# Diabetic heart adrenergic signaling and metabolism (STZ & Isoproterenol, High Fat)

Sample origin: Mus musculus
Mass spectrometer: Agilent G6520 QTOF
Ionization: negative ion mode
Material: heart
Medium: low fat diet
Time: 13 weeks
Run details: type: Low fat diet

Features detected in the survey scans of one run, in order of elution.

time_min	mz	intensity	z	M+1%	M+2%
8.25	141.008	1.2e3	-	-	-
8.25	203.092	1.1e3	-	-	-
8.25	391.277	8.2e2	-	-	-
8.27	328.956	2.3e3	-	-	-
8.27	514.274	1.2e3	1	34	-
8.27	825.567	8.0e2	-	-	-
8.29	183.958	2.9e3	-	-	-
8.29	413.293	1.2e3	-	-	-
8.29	330.957	1.1e3	-	-	-
8.29	258.918	1.1e3	-	-	-
8.29	800.547	8.6e2	-	-	-
8.30	599.487	1.5e3	-	-	-
8.30	475.948	1.1e3	-	-	-
8.30	858.521	7.8e2	-	-	-
8.32	881.550	3.4e3	1	66	35
8.32	965.981	2.0e3	-	-	-
8.32	659.564	9.4e2	-	-	-
8.32	303.225	8.2e2	-	-	-
8.34	908.568	1.9e3	-	-	-
8.34	285.103	1.4e3	-	-	-
8.34	711.961	1.1e3	-	-	-
8.34	146.021	8.0e2	-	-	-
8.35	598.485	2.9e3	-	-	-
8.35	433.965	1.6e3	-	-	-
8.35	870.555	1.4e3	-	-	-
8.35	600.484	1.3e3	-	-	-
8.35	116.960	8.0e2	-	-	-
8.35	292.981	7.9e2	-	-	-
8.37	564.985	3.5e3	1	21	27
8.37	899.536	8.8e2	-	-	-
8.39	907.565	3.8e3	-	-	-
8.39	931.565	3.2e3	-	-	-
8.39	933.575	1.6e3	-	-	-
8.39	580.958	1.3e3	-	-	-
8.39	401.939	1.1e3	-	-	-
8.39	309.269	9.6e2	-	-	-
8.39	830.976	8.5e2	-	-	-
8.40	421.217	2.7e3	1	25	-
8.40	815.008	1.9e3	1	26	44
8.40	1185.709	1.3e3	-	-	-
8.40	858.512	9.8e2	-	-	-
8.40	830.985	9.6e2	-	-	-
8.42	180.030	3.8e3	-	-	-
8.42	911.544	3.7e3	-	-	-
8.42	558.978	2.5e3	1	15	28
8.42	410.119	1.8e3	-	-	-
8.42	329.230	1.6e3	-	-	-
8.44	809.000	1.7e3	1	28	40
8.44	593.360	1.2e3	2	45	-
8.44	145.986	1.0e3	-	-	-
8.45	1186.712	1.0e3	-	-	-
8.45	847.525	7.9e2	-	-	-
8.47	628.161	3.3e3	-	-	-
8.47	390.161	2.0e3	-	-	-
8.47	932.567	1.7e3	-	-	-
8.47	940.011	1.2e3	-	-	-
8.47	222.023	9.3e2	-	-	-
8.47	554.132	8.9e2	-	-	-
8.47	1065.033	8.5e2	-	-	-
8.49	536.996	3.6e3	-	-	-
8.49	1032.535	1.3e3	1	66	-
8.50	940.019	9.6e2	-	-	-
8.50	422.091	9.0e2	-	-	-
8.50	929.549	8.8e2	-	-	-
8.50	934.582	8.2e2	-	-	-
8.50	211.074	8.1e2	-	-	-
8.52	135.040	1.3e3	-	-	-
8.52	391.279	1.2e3	-	-	-
8.54	423.087	3.4e3	-	-	-
8.54	629.165	9.9e2	-	-	-
8.55	538.993	1.3e3	-	-	-
8.55	788.505	1.1e3	-	-	-
8.55	789.017	9.7e2	-	-	-
8.55	914.029	9.7e2	-	-	-
8.57	832.497	3.7e3	-	-	-
8.57	206.005	1.4e3	-	-	-
8.57	1032.544	1.1e3	-	-	-
8.57	397.013	9.3e2	-	-	-
8.57	662.004	8.1e2	-	-	-
8.59	525.015	9.1e2	-	-	-
8.59	341.080	7.9e2	-	-	-
8.59	108.009	7.7e2	-	-	-
8.60	912.033	1.9e3	-	-	-
8.60	834.507	8.7e2	-	-	-
8.62	398.008	1.1e3	-	-	-
8.62	662.008	8.6e2	-	-	-
8.64	787.020	2.2e3	-	-	-
8.65	806.486	1.8e3	-	-	-
8.67	136.888	1.2e3	-	-	-
8.70	1025.029	1.2e3	-	-	-
8.72	754.063	9.0e2	-	-	-
8.74	1190.094	1.2e3	-	-	-
8.74	1065.077	8.2e2	-	-	-
8.77	628.049	1.8e3	-	-	-
8.78	1062.097	3.3e3	1	95	44
8.78	1135.094	2.7e3	-	-	-
8.78	375.031	2.7e3	-	-	-
8.78	1137.091	1.8e3	-	-	-
8.78	1127.591	9.5e2	2	171	-
8.78	1073.087	9.2e2	2	161	-
8.80	1063.595	2.7e3	-	-	-
8.80	879.073	1.4e3	1	59	-
8.82	503.036	3.1e3	-	-	-
8.82	172.094	8.7e2	-	-	-
8.83	999.904	1.4e3	-	-	-
8.83	1001.899	1.2e3	-	-	-
8.83	999.591	8.4e2	1	84	-
8.85	228.155	1.6e3	-	-	-
8.85	398.008	1.2e3	-	-	-
8.85	158.079	9.8e2	-	-	-
8.85	124.678	7.8e2	-	-	-
8.87	376.026	3.1e3	-	-	-
8.87	1198.098	2.6e3	1	116	-
8.87	1003.084	1.8e3	1	24	-
8.87	937.590	7.8e2	-	-	-
8.88	252.017	1.2e3	-	-	-
8.88	1015.966	9.1e2	-	-	-
8.90	1135.595	2.0e3	1	104	61
8.90	1064.594	1.1e3	-	-	-
8.92	1024.066	1.4e3	-	-	-
8.92	1074.585	9.7e2	-	-	-
8.92	253.211	9.4e2	-	-	-
8.93	1047.003	1.3e3	-	-	-
8.93	214.142	1.1e3	-	-	-
8.95	1136.091	3.3e3	-	-	-
8.95	649.031	7.8e2	-	-	-
8.97	647.037	2.5e3	-	-	-
8.98	775.042	2.1e3	-	-	-
8.98	524.021	1.5e3	-	-	-
8.98	1072.587	1.5e3	-	-	-
8.98	959.583	1.5e3	-	-	-
8.98	74.023	1.4e3	-	-	-
9.00	121.026	2.3e3	-	-	-
9.02	398.008	1.6e3	-	-	-
9.02	273.996	9.9e2	-	-	-
9.02	1146.582	9.1e2	1	103	-
9.02	265.046	7.9e2	-	-	-
9.03	648.031	3.4e3	-	-	-
9.03	525.019	1.2e3	-	-	-
9.03	669.015	8.5e2	-	-	-
9.03	934.016	8.5e2	-	-	-
9.05	958.583	3.8e3	-	-	-
9.05	1082.590	9.4e2	1	97	68
9.05	867.548	8.3e2	-	-	-
9.08	1168.065	3.2e3	1	39	51
9.08	1190.049	2.1e3	1	33	-
9.08	180.029	1.2e3	-	-	-
9.08	397.012	1.1e3	-	-	-
9.08	274.001	9.5e2	-	-	-
9.08	922.039	8.5e2	-	-	-
9.08	871.542	8.0e2	-	-	-
9.10	558.978	2.4e3	-	-	-
9.10	790.497	2.1e3	1	53	-
9.10	461.197	1.5e3	-	-	-
9.10	603.948	8.6e2	-	-	-
9.10	560.974	8.1e2	-	-	-
9.12	1065.034	3.8e3	1	37	46
9.12	265.043	1.2e3	-	-	-
9.12	1186.713	9.5e2	1	69	-
9.12	816.547	8.6e2	-	-	-
9.13	912.551	1.7e3	-	-	-
9.13	1192.039	1.0e3	-	-	-
9.13	938.974	8.2e2	-	-	-
9.15	163.996	3.9e3	-	-	-
9.15	690.001	2.9e3	1	24	-
9.15	1087.014	2.7e3	1	30	45
9.15	1108.997	1.6e3	1	33	47
9.15	145.985	1.3e3	-	-	-
9.15	691.984	1.1e3	-	-	-
9.15	136.889	1.1e3	-	-	-
9.15	285.096	1.1e3	-	-	-
9.15	852.966	9.8e2	-	-	-
9.15	913.542	9.8e2	-	-	-
9.17	689.997	3.2e3	1	22	-
9.17	962.004	2.9e3	1	25	37
9.17	580.959	2.0e3	-	-	-
9.17	206.006	2.0e3	-	-	-
9.17	808.497	1.2e3	1	65	-
9.17	830.983	1.2e3	-	-	-
9.17	802.554	8.9e2	-	-	-
9.17	284.260	7.9e2	-	-	-
9.17	572.469	7.7e2	-	-	-
9.18	592.352	2.0e3	2	80	-
9.18	292.981	1.5e3	-	-	-
9.18	727.953	1.3e3	-	-	-
9.18	241.970	1.0e3	-	-	-
9.18	376.962	1.0e3	-	-	-
9.18	211.075	9.3e2	-	-	-
9.20	983.983	3.2e3	1	23	36
9.20	1005.969	1.8e3	1	27	42
9.20	461.028	1.7e3	-	-	-
9.20	310.991	1.6e3	-	-	-
9.20	937.988	1.6e3	-	-	-
9.20	433.966	1.5e3	-	-	-
9.20	1130.979	1.4e3	-	-	-
9.20	777.540	1.0e3	-	-	-
9.20	241.113	9.2e2	-	-	-
9.20	874.947	8.3e2	-	-	-
9.20	1152.963	8.3e2	-	-	-
9.22	176.036	3.4e3	-	-	-
9.22	624.941	1.5e3	-	-	-
9.22	1179.519	1.2e3	-	-	-
9.22	771.934	1.1e3	-	-	-
9.22	629.152	1.0e3	-	-	-
9.22	916.933	9.7e2	-	-	-
9.22	880.023	8.6e2	-	-	-
9.23	622.944	3.1e3	-	-	-
9.23	733.033	2.1e3	-	-	-
9.23	769.936	2.0e3	-	-	-
9.23	535.905	1.3e3	-	-	-
9.23	143.970	8.6e2	-	-	-
9.25	321.078	2.6e3	-	-	-
9.25	477.947	2.3e3	-	-	-
9.25	598.486	1.6e3	-	-	-
9.25	308.028	1.4e3	-	-	-
9.25	533.908	1.3e3	-	-	-
9.25	158.078	1.2e3	-	-	-
9.25	237.081	1.2e3	-	-	-
9.25	167.156	8.6e2	-	-	-
9.25	498.019	8.1e2	-	-	-
9.25	938.988	8.0e2	-	-	-
9.27	607.094	2.9e3	-	-	-
9.27	643.998	2.7e3	-	-	-
9.27	790.994	1.3e3	-	-	-
9.27	701.957	1.3e3	-	-	-
9.27	812.039	1.1e3	-	-	-
9.27	498.009	1.1e3	-	-	-
9.27	593.862	8.9e2	-	-	-
9.27	680.902	8.2e2	-	-	-
9.27	1180.524	7.9e2	1	69	-
9.28	321.080	2.6e3	-	-	-
9.28	665.051	2.2e3	-	-	-
9.28	386.914	1.5e3	-	-	-
9.28	468.073	1.5e3	-	-	-
9.28	214.140	1.3e3	-	-	-
9.28	754.086	1.3e3	-	-	-
9.28	703.953	1.1e3	-	-	-
9.30	352.008	3.8e3	-	-	-
9.30	354.024	1.3e3	-	-	-
9.30	360.230	1.2e3	-	-	-
9.30	812.048	9.9e2	-	-	-
9.30	229.966	9.0e2	-	-	-
9.32	482.084	2.7e3	-	-	-
9.32	554.963	1.7e3	-	-	-
9.32	979.639	1.6e3	-	-	-
9.32	329.081	1.3e3	-	-	-
9.32	725.007	9.4e2	-	-	-
9.32	170.077	8.5e2	-	-	-
9.32	828.975	8.5e2	-	-	-
9.32	670.567	8.3e2	-	-	-
9.33	407.968	3.2e3	-	-	-
9.33	409.965	2.3e3	-	-	-
9.33	578.012	2.0e3	-	-	-
9.33	556.959	1.4e3	-	-	-
9.33	132.082	1.4e3	-	-	-
9.33	667.047	1.2e3	-	-	-
9.33	833.101	1.1e3	-	-	-
9.33	836.520	1.0e3	-	-	-
9.33	682.573	9.7e2	-	-	-
9.33	489.127	9.1e2	-	-	-
9.33	343.135	8.3e2	-	-	-
9.35	204.019	2.5e3	-	-	-
9.35	686.108	2.2e3	-	-	-
9.35	232.043	1.5e3	-	-	-
9.35	150.015	1.5e3	-	-	-
9.35	360.234	1.4e3	-	-	-
9.35	286.097	1.2e3	-	-	-
9.35	519.074	1.1e3	-	-	-
9.35	775.144	1.1e3	-	-	-
9.35	891.052	9.3e2	-	-	-
9.35	599.490	8.8e2	-	-	-
9.35	816.554	8.0e2	-	-	-
9.35	67.029	7.9e2	-	-	-
9.37	520.057	2.3e3	-	-	-
9.37	688.108	1.0e3	-	-	-
9.38	503.137	2.7e3	-	-	-
9.38	649.213	1.6e3	-	-	-
9.38	372.066	1.6e3	-	-	-
9.38	746.062	1.3e3	-	-	-
9.38	525.120	1.2e3	-	-	-
9.38	723.011	1.1e3	-	-	-
9.38	650.129	1.0e3	-	-	-
9.38	247.038	8.2e2	-	-	-
9.40	342.133	3.0e3	-	-	-
9.40	541.113	1.9e3	-	-	-
9.40	372.062	1.6e3	-	-	-
9.40	707.164	1.5e3	-	-	-
9.40	540.045	1.3e3	-	-	-
9.40	540.112	1.3e3	-	-	-
9.40	657.564	1.3e3	-	-	-
9.40	465.925	1.1e3	-	-	-
9.40	1111.538	9.7e2	-	-	-
9.40	504.064	9.5e2	-	-	-
9.40	504.133	8.6e2	-	-	-
9.41	431.020	2.6e3	-	-	-
9.41	576.015	2.5e3	-	-	-
9.41	978.635	2.4e3	-	-	-
9.41	658.563	1.4e3	1	45	-
9.41	232.042	1.4e3	-	-	-
9.41	593.358	1.4e3	-	-	-
9.41	183.013	1.4e3	-	-	-
9.41	1112.965	9.3e2	-	-	-
9.41	657.027	8.5e2	-	-	-
9.41	804.020	8.4e2	-	-	-
9.41	542.036	8.0e2	-	-	-
9.41	303.226	7.8e2	-	-	-
9.43	429.021	3.7e3	-	-	-
9.43	1053.580	2.4e3	1	69	-
9.43	169.016	2.2e3	-	-	-
9.43	561.093	1.8e3	-	-	-
9.43	540.041	1.5e3	-	-	-
9.43	599.067	1.5e3	-	-	-
9.43	486.980	1.4e3	-	-	-
9.43	633.970	1.3e3	-	-	-
9.43	547.093	9.2e2	-	-	-
9.43	430.019	8.6e2	-	-	-
9.43	181.005	7.9e2	-	-	-
9.43	893.053	7.8e2	-	-	-
9.45	431.016	3.0e3	-	-	-
9.45	597.074	2.3e3	-	-	-
9.45	415.027	2.2e3	1	19	-
9.45	451.003	1.7e3	-	-	-
9.45	744.064	1.3e3	-	-	-
9.45	635.972	1.2e3	-	-	-
9.45	180.022	1.1e3	-	-	-
9.45	765.121	1.0e3	-	-	-
9.45	619.054	9.1e2	-	-	-
9.45	563.090	8.0e2	-	-	-
9.46	656.563	2.8e3	-	-	-
9.46	395.043	1.7e3	-	-	-
9.46	262.973	1.5e3	-	-	-
9.46	488.976	1.5e3	-	-	-
9.46	467.921	1.0e3	-	-	-
9.48	260.974	2.2e3	-	-	-
9.48	397.061	2.1e3	-	-	-
9.48	583.075	9.8e2	-	-	-
9.48	472.984	9.8e2	-	-	-
9.48	684.585	8.5e2	1	45	-
9.50	262.971	1.6e3	-	-	-
9.50	463.031	1.0e3	-	-	-
9.50	284.261	8.7e2	-	-	-
9.50	431.953	7.8e2	-	-	-
9.51	264.990	2.9e3	-	-	-
9.51	226.995	2.9e3	-	-	-
9.51	129.044	1.0e3	-	-	-
9.51	266.988	9.7e2	-	-	-
9.51	332.957	9.2e2	-	-	-
9.51	508.961	9.2e2	-	-	-
9.51	196.067	8.5e2	-	-	-
9.51	562.021	8.4e2	-	-	-
9.53	371.992	2.1e3	-	-	-
9.53	282.956	1.6e3	-	-	-
9.53	455.019	1.2e3	-	-	-
9.53	411.978	1.2e3	-	-	-
9.53	453.003	1.1e3	-	-	-
9.53	429.110	1.0e3	-	-	-
9.53	322.947	9.8e2	-	-	-
9.53	429.952	9.7e2	-	-	-
9.53	324.946	8.8e2	-	-	-
9.53	417.029	8.7e2	-	-	-
9.53	572.283	7.8e2	-	-	-
9.55	256.231	1.7e3	-	-	-
9.55	172.058	1.2e3	-	-	-
9.55	668.562	1.1e3	-	-	-
9.55	599.220	1.0e3	-	-	-
9.55	373.990	9.1e2	-	-	-
9.55	520.990	8.7e2	-	-	-
9.55	472.991	8.3e2	-	-	-
9.55	863.538	8.1e2	-	-	-
9.56	103.038	3.1e3	-	-	-
9.56	248.969	1.1e3	-	-	-
9.56	322.944	1.0e3	-	-	-
9.56	469.935	9.9e2	-	-	-
9.56	274.005	7.8e2	-	-	-
9.58	330.961	3.5e3	-	-	-
9.58	312.994	2.2e3	-	-	-
9.58	378.964	1.5e3	-	-	-
9.58	247.041	9.2e2	-	-	-
9.58	428.907	9.1e2	-	-	-
9.60	405.148	2.3e3	-	-	-
9.60	388.917	1.7e3	-	-	-
9.60	327.918	8.8e2	-	-	-
9.61	280.230	1.7e3	-	-	-
9.61	370.951	1.5e3	-	-	-
9.61	682.577	9.7e2	-	-	-
9.61	909.521	9.4e2	-	-	-
9.61	844.546	9.0e2	-	-	-
9.61	938.979	8.8e2	-	-	-
9.61	284.954	8.5e2	-	-	-
9.61	340.915	8.4e2	-	-	-
9.63	570.270	2.0e3	1	32	-
9.63	390.915	9.3e2	-	-	-
9.63	98.950	9.1e2	-	-	-
9.65	181.001	1.3e3	-	-	-
9.65	842.561	7.9e2	-	-	-
9.66	968.534	1.7e3	-	-	-
9.66	436.922	1.1e3	-	-	-
9.66	442.127	9.5e2	-	-	-
9.68	344.846	1.1e3	-	-	-
9.70	592.854	1.1e3	-	-	-
